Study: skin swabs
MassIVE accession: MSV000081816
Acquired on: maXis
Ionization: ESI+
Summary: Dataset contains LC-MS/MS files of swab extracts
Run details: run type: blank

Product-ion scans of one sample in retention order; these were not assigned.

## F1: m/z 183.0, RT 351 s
98.0 71
114.0 36
118.0 23
128.9 16
141.0 14
142.0 100
143.0 12
160.0 89
183.0 35

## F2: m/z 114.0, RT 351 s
113.1 18
114.0 100
114.1 23

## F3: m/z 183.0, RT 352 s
98.0 21
102.0 3
114.0 17
116.0 12
118.0 8
131.0 9
132.0 13
140.0 10
141.9 9
142.0 100
142.9 4
143.0 12
143.0 12
153.2 3
155.0 16
156.0 9
156.0 17
160.0 27
161.0 7
161.0 10
172.1 6
178.0 15
179.0 7
183.0 21

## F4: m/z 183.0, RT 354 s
98.0 64
114.0 13
140.9 4
141.0 4
142.0 59
157.0 8
160.0 100
179.0 10
183.0 58

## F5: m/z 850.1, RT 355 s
133.0 15
202.9 21
299.9 6
319.9 10
349.0 16
358.0 9
399.2 11
431.9 13
453.0 8
488.9 6
501.1 13
518.6 8
522.0 7
564.0 10
592.5 12
609.8 17
657.8 21
676.0 18
733.5 10
744.4 14
788.0 6
808.0 100
809.0 22
810.0 8
814.6 12
850.0 23
850.1 17
850.2 8

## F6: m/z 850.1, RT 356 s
165.0 36
227.9 27
319.2 24
325.9 26
354.9 25
359.2 7
359.9 12
404.0 16
409.0 15
431.9 27
432.9 32
471.2 31
502.6 5
530.8 18
676.0 23
676.0 17
794.6 22
794.7 12
808.0 84
808.1 22
809.0 30
810.0 22
850.0 11
850.0 100

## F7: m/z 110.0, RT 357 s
78.0 16
83.0 13
87.0 11
89.5 69
97.5 10
98.0 16
98.5 96
98.6 3
99.0 11
99.9 10
108.5 15
110.0 100
110.1 9
110.4 4

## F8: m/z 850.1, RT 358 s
244.9 15
248.9 13
256.0 16
288.0 4
299.9 10
300.9 10
308.8 23
340.0 19
370.8 8
371.0 18
389.0 8
394.0 15
462.6 8
516.7 10
544.0 12
546.0 9
564.0 15
585.6 12
611.9 4
676.0 10
781.6 9
787.0 17
788.0 14
807.0 11
808.0 100
809.0 36
809.9 20
810.0 18
850.0 10
850.1 63

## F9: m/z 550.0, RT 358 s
146.6 14
254.0 29
266.2 55
271.1 34
278.0 39
298.3 100
299.3 68
375.0 47
380.2 46
431.2 57
432.9 16
451.0 45
480.0 35
482.5 45
483.3 40
538.5 56

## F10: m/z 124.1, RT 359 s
114.0 2
124.0 13
124.1 10
124.1 100

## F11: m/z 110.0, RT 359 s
78.0 10
80.9 12
87.0 11
89.5 41
96.3 8
98.5 100
99.0 15
99.5 8
110.0 71
110.1 14

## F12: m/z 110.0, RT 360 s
78.0 15
83.5 13
87.0 18
89.5 41
90.0 9
98.0 8
98.5 100
99.0 29
99.5 16
107.6 4
108.5 10
110.0 92
110.1 10

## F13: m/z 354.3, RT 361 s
89.0 18
107.1 27
147.1 27
165.1 21
214.1 20
232.6 15
239.9 16
263.9 6
298.9 13
313.3 29
313.3 39
319.1 16
331.3 46
332.3 33
336.2 13
337.1 17
346.9 32
354.1 19
354.3 100

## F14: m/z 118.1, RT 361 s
75.0 10
90.9 11
96.4 4
96.5 6
96.8 4
104.0 9
118.1 100
118.1 10

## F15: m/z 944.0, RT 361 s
262.8 15
294.4 5
294.4 6
311.2 7
332.8 16
338.0 12
340.0 14
366.7 20
433.2 17
436.7 22
477.7 4
483.3 19
596.0 13
695.7 13
734.3 4
793.5 27
872.5 18
919.4 16
941.8 8
944.0 100
944.1 16

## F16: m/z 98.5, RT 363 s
87.0 100
89.5 29
89.5 75
98.5 31

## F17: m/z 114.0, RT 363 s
100.9 31
102.5 13
114.0 100
114.1 39

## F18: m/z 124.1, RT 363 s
106.0 12
124.0 18
124.0 17
124.1 16
124.1 100

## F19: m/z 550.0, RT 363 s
78.6 15
192.9 43
213.0 61
216.9 67
239.1 45
298.3 26
300.0 81
320.9 51
328.8 13
337.2 41
370.0 47
418.7 47
421.8 69
433.9 31
435.1 51
452.4 39
478.9 36
489.8 40
521.0 43
527.0 100
527.7 14
533.1 47
534.2 28
542.7 48
547.6 30
550.1 37

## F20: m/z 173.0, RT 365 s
131.9 85
149.9 100
150.9 43
173.0 35
173.1 40

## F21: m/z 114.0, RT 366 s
100.9 16
114.0 100
114.1 44

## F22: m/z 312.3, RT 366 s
98.0 15
111.1 12
169.2 23
222.1 15
230.1 10
255.2 11
267.0 3
294.9 4
310.3 22
312.4 100

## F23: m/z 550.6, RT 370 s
199.0 2
298.3 2
300.3 8
398.9 6
421.3 9
422.4 5
446.2 6
448.2 9
510.0 4
515.5 5
523.9 8
527.0 8
527.5 9
533.4 5
535.0 5
539.5 2
548.3 3
550.5 8
550.6 100

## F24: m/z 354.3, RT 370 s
100.1 6
199.2 31
228.1 20
230.1 20
235.1 24
251.1 20
294.9 17
297.8 6
303.3 17
313.3 20
320.0 33
330.8 13
331.2 21
331.3 58
332.3 28
354.2 15
354.3 100

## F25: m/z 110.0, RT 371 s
89.5 15
89.6 4
90.5 11
95.4 11
97.5 8
98.0 17
98.5 100
98.7 3
99.0 17
110.0 59

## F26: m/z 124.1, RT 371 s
95.9 20
114.0 43
116.0 32
124.1 100

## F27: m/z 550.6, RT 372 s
116.0 10
166.9 9
171.0 8
209.8 3
210.9 9
225.0 13
247.9 8
250.6 3
271.1 9
298.3 8
299.3 8
327.2 2
335.9 13
404.9 7
421.2 9
424.8 7
506.7 6
513.0 2
519.0 10
527.0 33
547.0 9
547.5 7
550.6 100
550.8 8

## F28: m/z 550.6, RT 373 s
116.0 14
157.6 2
210.9 13
237.0 13
255.9 11
293.8 14
298.3 3
299.8 9
310.7 8
344.2 5
349.8 8
360.0 11
395.9 5
412.7 5
476.8 11
494.0 8
506.1 3
509.6 7
510.4 6
535.2 6
550.6 13
550.6 100
550.7 11

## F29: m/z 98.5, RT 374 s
78.1 5
82.9 28
87.0 100
89.5 61

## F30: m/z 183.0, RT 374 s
98.0 15
98.0 13
115.0 14
139.1 11
141.0 18
142.0 72
143.1 4
155.0 21
160.0 100
160.4 5
183.0 59
183.2 18

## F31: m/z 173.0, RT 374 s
75.0 5
126.8 5
131.9 100
132.9 19
141.0 18
149.9 49
150.0 27
167.1 5
173.1 20

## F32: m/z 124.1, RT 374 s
106.1 8
124.0 23
124.1 100

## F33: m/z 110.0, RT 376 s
78.0 9
87.0 15
88.5 10
89.5 32
90.7 3
98.5 100
98.6 9
99.0 11
108.5 9
110.0 38

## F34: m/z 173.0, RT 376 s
90.9 21
90.9 16
131.4 5
131.9 100
132.0 23
149.9 55
150.0 32
152.3 7

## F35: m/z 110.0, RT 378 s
87.0 13
89.5 31
90.5 5
98.0 11
98.5 100
99.0 13
110.0 64

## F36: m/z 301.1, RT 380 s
173.0 14
205.9 17
206.8 9
237.9 3
299.2 14
301.1 100
301.2 14

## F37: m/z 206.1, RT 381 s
76.1 5
80.9 16
81.0 5
142.0 9
162.0 5
170.1 9
188.1 12
206.1 100

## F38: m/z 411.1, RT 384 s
135.1 17
228.1 11
231.9 11
235.0 11
300.1 17
305.3 15
313.2 4
327.2 8
359.8 10
368.6 4
372.8 10
394.3 8
411.0 16
411.1 100
411.3 7
411.5 13

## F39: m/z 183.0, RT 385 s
97.0 18
98.0 65
114.0 13
118.9 15
138.1 15
139.0 16
142.0 100
143.0 20
155.0 17
160.0 41
165.1 20
166.9 4
171.2 25
180.0 8
183.0 12
183.0 33
183.1 22

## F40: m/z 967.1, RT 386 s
176.0 10
208.1 4
228.9 23
229.9 15
239.0 14
286.2 9
321.9 13
348.1 9
394.7 12
490.7 11
557.8 18
560.6 7
566.0 14
599.3 8
604.8 6
638.9 10
678.0 12
678.0 13
684.5 7
716.5 12
790.0 25
792.0 11
802.4 12
878.6 8
888.3 7
896.1 7
898.9 8
910.5 13
922.0 100
922.9 14
923.0 56
923.1 12
940.1 9
942.5 5
965.4 14
